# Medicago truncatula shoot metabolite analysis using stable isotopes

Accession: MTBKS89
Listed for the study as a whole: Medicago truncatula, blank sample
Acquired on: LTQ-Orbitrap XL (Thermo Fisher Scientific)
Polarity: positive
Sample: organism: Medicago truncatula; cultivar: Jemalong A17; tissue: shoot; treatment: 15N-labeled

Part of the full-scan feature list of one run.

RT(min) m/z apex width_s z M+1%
34.86 1029.528 2.4e6 12 1 57
35.02 941.512 1.7e6 12 1 50
35.45 199.181 2.7e6 13 1 12
35.52 301.071 1.3e6 12 1 17
35.64 1070.061 3.1e6 12 1 32
35.88 1069.558 4.5e7 14 1 61
35.88 118.840 2.8e6 31 - -
35.88 118.952 1.7e6 9 - -
35.88 574.770 1.3e6 31 2 63
35.88 923.502 9.0e5 11 1 55
35.92 1091.541 1.1e6 25 1 59
36.55 249.206 2.1e6 18 1 14
36.57 271.188 1.8e6 16 1 13
36.65 387.181 7.3e6 11 1 23
36.65 404.207 6.6e6 11 1 25
36.65 409.163 2.8e6 14 1 24
36.65 790.381 1.4e6 8 1 47
36.65 795.336 9.7e5 11 1 44
36.68 432.239 7.0e6 14 1 27
37.22 1155.559 5.8e6 13 1 64
37.30 313.071 9.8e5 13 1 19
37.74 923.501 2.0e6 13 1 55
38.24 299.092 1.2e6 12 1 19
39.53 315.087 1.6e6 10 1 19
40.47 479.291 1.2e6 14 1 26
41.05 358.369 1.7e6 9 1 25
41.43 374.364 9.6e5 11 1 21
41.93 213.149 1.3e6 13 1 14
42.24 583.416 1.3e6 13 1 46
43.82 455.291 1.0e6 14 1 23
45.93 338.342 8.8e6 67 1 24
45.93 715.549 9.9e5 51 1 44
46.67 956.623 1.2e6 60 - -
46.71 775.537 3.3e6 53 - -
46.71 937.590 1.3e6 50 1 56
46.86 782.571 4.2e6 459 1 51
46.86 758.571 3.7e6 492 1 47
46.89 613.484 1.2e7 53 1 43
46.89 954.616 6.5e6 62 1 59
46.89 959.572 3.0e6 70 1 61
46.89 776.540 1.6e6 51 - -
46.89 757.526 1.2e6 53 - -
47.96 738.508 2.1e6 84 1 44
48.23 226.159 1.2e6 11 1 17
48.51 284.295 1.7e6 26 1 21
48.85 591.500 2.4e6 49 1 39
48.85 937.587 1.6e6 59 1 53
48.88 932.632 2.7e6 54 1 57
49.06 310.311 1.5e6 29 1 21
49.15 687.518 9.7e5 25 1 41
49.24 506.255 8.8e5 10 1 28
49.52 825.477 9.1e5 11 1 51
49.82 616.503 8.9e5 45 - -
49.89 794.579 3.6e6 47 1 50
49.89 799.534 1.9e6 49 1 53
49.92 615.499 1.9e6 45 - -
50.86 680.482 1.0e6 95 - -
51.38 280.264 3.3e6 13 1 21
51.52 733.561 2.0e6 25 1 43
51.87 829.509 1.6e6 18 1 51
51.87 824.553 9.7e5 21 1 51
52.95 733.561 3.0e6 31 1 41
52.95 732.563 1.1e6 33 - -
53.95 793.566 2.1e6 47 1 27
54.14 613.484 1.7e6 33 1 44
54.21 820.594 8.7e5 26 1 53
54.31 792.563 4.2e6 49 - -
54.37 797.519 2.4e6 34 1 51
54.88 811.498 1.4e6 28 1 50
55.01 282.280 6.8e6 14 1 20
55.73 429.374 9.3e5 28 1 33
56.91 1121.625 1.3e6 8 1 55
